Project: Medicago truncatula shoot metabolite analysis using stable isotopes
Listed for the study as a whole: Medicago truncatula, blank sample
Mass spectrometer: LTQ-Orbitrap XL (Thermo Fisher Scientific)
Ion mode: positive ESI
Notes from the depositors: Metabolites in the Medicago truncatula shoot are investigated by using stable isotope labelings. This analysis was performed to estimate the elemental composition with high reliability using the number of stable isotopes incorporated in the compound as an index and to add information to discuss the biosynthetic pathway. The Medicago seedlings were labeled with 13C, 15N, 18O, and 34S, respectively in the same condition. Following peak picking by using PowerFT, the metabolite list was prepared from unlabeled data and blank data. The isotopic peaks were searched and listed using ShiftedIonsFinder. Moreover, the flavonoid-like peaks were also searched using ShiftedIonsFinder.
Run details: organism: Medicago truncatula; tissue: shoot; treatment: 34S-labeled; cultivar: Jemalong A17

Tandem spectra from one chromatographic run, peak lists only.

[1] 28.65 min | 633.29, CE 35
287.25	26
460.29	55
461.40	14
478.16	27
510.26	177
511.29	40
583.35	14
599.29	107
601.23	999
602.28	258

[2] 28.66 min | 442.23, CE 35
247.05	258
248.92	699
276.02	265
316.95	237
350.95	999
354.06	188
369.08	395
410.19	197
423.55	185
424.38	232

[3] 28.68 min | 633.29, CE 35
287.32	28
460.32	59
461.35	18
478.22	26
510.21	203
511.26	46
557.08	18
599.28	58
601.20	999
602.27	278

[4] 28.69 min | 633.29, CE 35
287.19	13
460.37	24
461.40	61
478.34	15
479.31	28
510.41	69
511.32	173
558.12	13
601.46	181
602.27	999

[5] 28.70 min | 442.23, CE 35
176.90	320
247.12	251
249.08	688
276.05	340
316.99	224
350.97	834
368.84	455
410.07	999
423.63	340
424.52	542

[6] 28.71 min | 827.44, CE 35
407.55	240
441.47	246
453.42	999
471.30	644
561.21	221
611.32	197
629.46	878
663.25	253
783.57	317
809.06	398

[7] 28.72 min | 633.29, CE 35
287.25	21
399.21	15
460.29	51
461.25	16
478.27	30
510.30	179
511.31	52
599.31	56
601.24	999
602.35	255

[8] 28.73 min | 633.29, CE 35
287.21	15
460.40	28
461.40	63
479.23	27
510.25	74
511.28	174
558.09	13
601.45	277
602.29	999

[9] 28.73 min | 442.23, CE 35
177.03	440
247.11	115
249.03	593
275.80	193
316.92	123
350.94	646
368.86	356
410.12	999
423.47	190
424.33	730

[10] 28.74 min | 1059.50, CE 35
721.37	306
793.41	330
849.69	375
976.57	264
997.10	843
1015.49	849
1027.42	354
1040.48	603
1041.62	999
1046.79	624

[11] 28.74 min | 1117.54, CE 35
543.22	188
549.21	147
609.70	170
804.32	173
879.40	233
986.22	306
1072.33	290
1073.56	999
1085.21	258
1099.53	446

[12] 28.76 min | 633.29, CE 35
287.18	28
460.33	73
461.38	24
478.26	38
510.24	212
511.26	62
599.34	138
600.68	152
601.31	999
602.27	291

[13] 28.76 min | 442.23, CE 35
176.93	577
247.03	118
248.95	571
317.11	117
351.10	999
368.90	556
409.23	261
410.16	740
423.38	297
424.36	727

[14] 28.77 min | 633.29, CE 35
288.27	17
460.37	39
461.35	51
478.26	18
479.34	27
510.45	72
511.31	152
590.53	18
601.52	154
602.31	999

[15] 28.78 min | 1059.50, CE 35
347.39	220
725.40	207
771.24	334
789.56	207
793.66	226
985.16	205
1015.30	999
1015.99	249
1040.80	750
1041.73	526

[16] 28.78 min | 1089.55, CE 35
455.66	124
613.40	180
677.24	205
917.42	186
937.65	156
1045.51	999
1046.22	95
1053.43	139
1057.31	146
1071.44	199

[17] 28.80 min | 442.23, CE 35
176.43	254
177.06	716
249.05	535
317.00	119
351.07	999
368.98	557
409.18	919
410.17	199
423.23	542
424.56	614

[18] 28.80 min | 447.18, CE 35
212.24	20
213.04	57
271.11	16
287.25	36
315.27	164
316.00	277
345.26	34
359.16	210
389.23	999
429.40	18

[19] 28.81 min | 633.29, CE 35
287.22	28
399.27	13
460.31	71
478.27	35
510.25	185
557.19	14
583.41	13
589.55	62
601.30	999
615.30	24

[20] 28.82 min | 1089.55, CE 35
437.40	752
613.23	581
630.85	999
874.63	509
1029.19	589
1042.37	422
1043.58	552
1045.25	759
1045.86	482
1071.51	413

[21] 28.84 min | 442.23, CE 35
176.32	157
176.93	999
248.58	184
249.20	424
350.67	381
351.29	833
368.85	760
409.08	592
423.33	590
424.51	796

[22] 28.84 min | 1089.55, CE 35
409.81	956
437.28	573
454.74	739
581.58	353
613.21	365
619.27	584
703.43	388
1045.69	999
1068.82	345
1070.88	559

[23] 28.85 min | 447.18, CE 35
127.01	18
213.01	70
271.09	21
287.09	51
315.36	176
316.12	270
345.32	32
359.18	222
389.32	999
429.27	30

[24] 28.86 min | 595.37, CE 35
523.06	260
533.33	148
540.95	139
549.29	100
551.30	312
558.31	538
559.07	936
573.52	114
576.56	668
577.26	999

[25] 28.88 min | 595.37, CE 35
275.26	32
293.38	41
311.26	35
505.30	38
523.37	43
540.81	76
558.09	173
559.06	999
576.28	387
577.07	845

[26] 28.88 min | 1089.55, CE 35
391.94	443
437.40	438
455.36	655
567.30	335
613.19	557
677.29	430
923.28	338
987.26	399
1045.56	999
1071.47	583

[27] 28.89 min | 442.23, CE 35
176.89	385
247.21	176
249.04	457
335.06	129
351.11	999
368.12	240
369.01	423
410.06	220
423.45	391
424.42	943

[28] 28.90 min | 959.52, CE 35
452.69	201
470.14	141
589.18	189
777.45	322
786.44	150
873.60	173
899.16	160
915.42	795
927.38	273
941.45	999

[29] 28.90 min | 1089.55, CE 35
455.95	184
611.87	221
613.49	482
668.96	253
908.90	386
942.98	293
959.27	305
1005.70	280
1046.80	999
1047.64	214

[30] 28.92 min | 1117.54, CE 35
437.45	497
455.48	536
567.41	389
613.21	999
631.21	799
743.28	534
761.19	819
779.09	662
937.11	393
954.96	477

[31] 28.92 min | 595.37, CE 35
329.20	90
551.44	148
558.29	118
559.01	603
565.01	77
567.40	70
571.33	137
576.32	195
577.05	999
585.06	111

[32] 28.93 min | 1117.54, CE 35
567.43	656
613.24	999
614.43	929
631.76	481
742.53	548
743.49	588
779.34	495
811.03	506
937.41	482
1099.92	618

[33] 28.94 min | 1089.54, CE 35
437.85	460
556.30	460
604.37	380
932.37	547
943.03	449
1004.55	743
1042.55	762
1045.09	999
1060.47	461
1071.33	397

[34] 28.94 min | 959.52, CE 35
469.05	209
565.20	270
586.61	205
681.60	281
818.59	201
879.37	547
897.11	393
923.33	325
927.29	999
941.30	446

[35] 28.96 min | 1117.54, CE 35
437.32	602
455.31	641
567.44	427
613.36	834
630.99	791
743.21	503
761.24	999
779.16	541
937.07	420
955.17	442

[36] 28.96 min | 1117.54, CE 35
437.30	638
447.62	693
613.31	897
614.30	595
631.71	999
692.69	715
955.73	630
1074.67	606
1089.10	612
1099.88	576

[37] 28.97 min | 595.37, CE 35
347.31	123
484.43	144
491.48	237
523.01	217
539.24	122
551.40	358
558.94	706
576.54	349
577.33	999
586.50	174

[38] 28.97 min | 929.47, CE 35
511.42	389
700.82	307
745.29	281
790.16	666
808.43	667
882.67	527
885.32	587
886.61	374
897.32	999
911.48	299

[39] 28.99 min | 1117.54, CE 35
437.29	734
455.45	543
567.39	405
613.17	999
631.08	751
743.16	548
761.15	825
779.11	463
937.11	315
955.23	279

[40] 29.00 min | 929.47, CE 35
451.41	377
630.32	342
681.41	365
759.35	436
781.52	506
782.48	330
876.73	368
885.56	290
907.44	957
911.41	999

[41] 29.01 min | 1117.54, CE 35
535.25	662
555.50	486
631.16	981
659.47	775
937.25	810
961.20	546
985.50	557
1073.60	473
1074.82	526
1100.21	999

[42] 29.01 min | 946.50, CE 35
454.93	624
457.12	701
473.28	874
527.33	261
770.42	368
796.30	254
902.42	402
917.14	270
927.67	578
928.54	999

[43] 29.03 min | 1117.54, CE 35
437.42	589
455.29	649
567.51	309
613.32	999
631.22	703
743.24	503
761.17	866
779.27	482
937.02	418
955.04	429

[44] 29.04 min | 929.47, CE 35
492.54	301
669.63	229
690.09	301
741.50	362
747.50	367
829.58	288
865.70	234
884.63	255
885.56	603
911.28	999

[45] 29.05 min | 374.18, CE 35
235.02	265
253.04	109
312.66	40
338.82	83
342.18	29
356.89	999
358.23	150

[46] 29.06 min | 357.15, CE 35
207.15	39
217.16	15
235.07	999
253.03	317
320.65	15
321.36	25
338.22	29
339.11	201

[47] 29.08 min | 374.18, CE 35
235.03	232
253.07	98
312.89	27
338.85	72
342.32	19
355.30	21
357.00	999
358.30	113

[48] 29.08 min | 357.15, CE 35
207.27	25
217.24	20
235.00	999
253.04	325
321.19	21
338.47	45
339.18	165

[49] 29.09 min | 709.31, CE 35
544.17	24
552.23	67
554.33	24
586.25	181
645.05	92
659.36	27
673.34	36
677.13	999
690.46	30
691.41	92

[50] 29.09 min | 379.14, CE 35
231.15	197
275.20	959
291.37	16
293.21	154
321.40	13
333.32	24
335.24	999
343.25	12
360.48	13
361.34	77

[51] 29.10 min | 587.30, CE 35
321.20	347
419.40	299
421.43	224
437.23	599
465.13	418
483.33	999
501.22	410
543.47	352
568.60	420
569.38	906

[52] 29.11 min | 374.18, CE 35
235.04	217
253.06	90
312.73	20
313.47	17
337.35	21
338.96	52
342.20	18
355.21	17
356.98	999
358.24	158

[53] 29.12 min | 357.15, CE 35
207.20	29
217.22	11
235.02	999
253.02	313
321.05	34
338.32	45
339.16	175

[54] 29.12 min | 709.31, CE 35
508.27	32
552.23	97
554.48	38
586.36	171
645.24	124
659.17	49
664.42	45
677.14	999
690.27	72
691.20	156

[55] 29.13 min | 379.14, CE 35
231.21	190
275.21	993
293.30	162
319.20	20
333.26	19
335.22	999
343.26	23
351.30	17
361.27	113
370.28	20

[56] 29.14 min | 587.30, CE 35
321.18	191
419.24	320
421.49	248
437.24	497
465.27	374
483.29	999
501.23	318
541.14	178
543.49	304
569.11	991

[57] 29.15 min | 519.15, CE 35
271.19	144
295.15	109
313.15	158
337.22	111
371.08	190
379.27	80
475.40	999
476.46	240
483.11	269
501.17	187

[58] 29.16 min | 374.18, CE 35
235.11	265
253.03	119
311.24	23
312.76	82
329.17	15
338.89	96
342.32	39
356.91	999
358.38	346
364.95	22

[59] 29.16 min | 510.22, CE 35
353.26	30
385.24	11
450.21	12
478.23	999
482.12	28
492.29	12

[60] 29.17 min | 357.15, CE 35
207.26	37
209.13	16
217.21	15
235.02	999
253.09	346
297.27	19
321.28	56
338.65	104
339.34	300
342.99	15

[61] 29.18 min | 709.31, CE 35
542.23	84
552.22	400
586.31	182
645.04	140
659.18	292
663.34	88
665.30	158
677.17	999
690.74	392
691.56	222

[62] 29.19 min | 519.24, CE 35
271.13	57
295.20	42
313.15	55
337.24	37
371.01	68
433.44	49
475.37	999
476.46	244
483.23	89
501.13	87

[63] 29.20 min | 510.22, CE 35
353.32	28
385.14	11
478.20	999
482.21	25
491.22	13
492.25	15

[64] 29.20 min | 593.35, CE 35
289.16	85
291.28	82
309.11	105
327.20	112
495.38	103
549.44	212
561.40	92
574.45	103
575.14	999
583.81	71

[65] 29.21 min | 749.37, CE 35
419.46	362
421.39	352
437.41	238
465.30	999
483.18	302
589.50	352
607.35	582
645.28	414
730.33	742
731.49	458

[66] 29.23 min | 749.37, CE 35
419.36	532
421.23	351
437.38	212
465.16	999
483.05	200
607.46	167
645.28	442
703.44	190
730.33	285
731.27	249

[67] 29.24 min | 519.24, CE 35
271.34	15
433.36	51
475.32	999
483.12	15
501.37	13

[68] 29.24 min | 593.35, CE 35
273.33	64
289.33	60
327.28	117
495.18	221
513.25	85
539.03	55
549.42	419
557.06	93
564.41	55
575.14	999

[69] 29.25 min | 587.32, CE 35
187.19	170
353.23	137
419.28	222
421.34	934
437.27	221
465.26	999
483.26	700
543.31	231
568.67	255
569.28	444

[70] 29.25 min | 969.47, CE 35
517.63	494
522.31	699
721.49	477
840.38	433
885.08	845
925.64	763
937.30	594
938.00	875
951.05	999
951.70	585

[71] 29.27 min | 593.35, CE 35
309.12	88
327.26	63
521.30	43
538.99	102
549.43	41
556.46	37
557.14	172
573.66	48
574.45	114
575.08	999

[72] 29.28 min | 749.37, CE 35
419.30	576
437.30	242
465.34	496
589.65	294
607.37	326
645.13	335
704.46	350
705.49	446
730.33	999
731.37	671

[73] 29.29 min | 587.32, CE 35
419.50	296
421.40	527
465.27	639
483.25	433
501.29	346
525.32	202
527.25	181
543.24	738
545.55	233
569.18	999

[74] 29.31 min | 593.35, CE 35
286.93	72
289.12	188
309.36	74
327.30	97
345.26	112
376.36	70
495.25	256
549.41	515
557.34	153
575.19	999

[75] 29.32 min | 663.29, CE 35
345.29	25
477.25	11
478.25	11
510.29	66
540.33	398
598.99	33
631.24	999
644.55	10
645.20	48
646.13	87

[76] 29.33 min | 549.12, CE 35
283.16	58
301.18	763
343.13	314
367.19	89
409.23	179
495.02	110
505.45	19
513.20	999
530.73	84
531.34	221

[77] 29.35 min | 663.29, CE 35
345.13	80
476.14	59
510.43	45
540.24	617
599.40	31
629.19	88
631.15	999
632.23	87
645.18	108
646.07	392

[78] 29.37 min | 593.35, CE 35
287.25	84
289.08	85
327.18	144
447.07	136
479.84	74
495.27	168
549.29	329
556.80	133
560.93	112
575.21	999

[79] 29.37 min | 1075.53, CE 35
572.92	412
849.29	399
879.64	265
940.99	999
990.26	233
1012.46	480
1031.27	395
1032.05	452
1043.04	334
1057.39	238

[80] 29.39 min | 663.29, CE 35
345.13	69
476.15	114
477.22	41
540.27	851
597.25	37
629.23	118
631.16	999
632.21	64
645.36	74
646.14	327

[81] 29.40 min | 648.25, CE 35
409.19	231
441.12	222
524.69	80
525.29	592
527.33	85
572.18	138
598.28	308
615.26	75
616.22	999
630.25	173

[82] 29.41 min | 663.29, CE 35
384.34	35
511.34	61
540.32	105
541.40	390
630.56	26
631.56	167
632.23	999
645.70	35
646.37	56
647.17	59

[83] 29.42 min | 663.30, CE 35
476.23	161
477.27	62
540.24	999
597.24	61
629.19	128
630.41	134
631.19	844
632.23	53
645.21	94
646.09	209

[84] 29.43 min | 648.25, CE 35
409.15	296
441.22	257
524.73	123
525.35	693
527.13	116
572.20	164
598.20	315
615.42	187
616.21	999
630.27	221

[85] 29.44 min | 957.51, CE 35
455.44	436
509.47	334
795.58	410
815.25	370
827.30	683
867.76	324
869.61	554
913.51	554
938.89	999
939.83	290

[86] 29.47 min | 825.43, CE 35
315.22	375
519.10	207
563.45	190
662.44	182
737.59	234
762.72	303
775.99	156
781.72	458
793.41	186
807.46	999

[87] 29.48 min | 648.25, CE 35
208.11	99
409.23	260
441.23	244
525.23	728
527.17	123
572.32	173
598.22	385
615.55	150
616.24	999
630.43	143

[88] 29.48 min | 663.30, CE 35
478.26	51
510.26	64
528.11	37
540.31	523
587.29	50
599.32	62
619.30	61
631.30	999
645.24	273
645.95	62

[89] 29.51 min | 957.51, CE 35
614.47	493
682.54	730
811.27	655
812.32	962
831.95	343
912.00	552
912.67	567
914.50	999
926.22	507
940.15	402

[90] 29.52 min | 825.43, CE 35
663.38	229
702.77	259
731.25	264
746.33	244
778.95	499
781.45	655
789.05	555
793.36	622
807.01	999
807.79	261

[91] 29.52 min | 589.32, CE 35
341.27	190
467.11	117
485.32	92
503.20	172
527.03	138
529.41	255
544.57	157
545.35	934
571.21	999
580.16	103

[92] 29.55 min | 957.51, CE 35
438.20	324
613.27	340
631.18	340
632.28	437
755.57	324
809.65	362
811.26	371
812.31	478
914.17	478
939.95	999

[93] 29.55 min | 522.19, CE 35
387.23	26
399.28	72
401.24	999
412.23	11
475.37	10
477.36	43
478.46	22
490.16	862
503.49	21
504.29	55

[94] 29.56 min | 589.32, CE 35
341.08	167
372.36	91
501.31	103
529.43	222
535.25	104
545.36	999
553.36	121
557.42	99
571.05	632
580.07	154

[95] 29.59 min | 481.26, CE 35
335.07	230
352.99	120
379.19	39
407.02	85
416.48	40
423.72	53
424.95	999
437.35	121
463.19	204
472.28	53

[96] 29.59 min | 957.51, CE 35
405.29	450
420.47	429
437.20	362
631.98	741
632.79	999
821.11	359
859.95	987
896.45	719
908.20	431
914.52	990

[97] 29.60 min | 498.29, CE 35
335.14	29
352.99	16
407.01	15
425.01	746
463.13	11
480.86	999
482.11	14

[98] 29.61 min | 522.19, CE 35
383.09	14
387.23	24
399.22	112
401.19	999
412.42	15
477.36	72
478.39	16
490.16	954
503.39	49
504.33	89

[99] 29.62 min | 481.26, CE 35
303.18	28
335.11	90
353.05	72
406.97	42
424.99	999
445.15	13
463.06	46

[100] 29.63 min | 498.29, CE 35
161.18	19
335.08	37
352.96	21
407.08	18
425.03	999
463.07	29
480.43	293
481.03	932
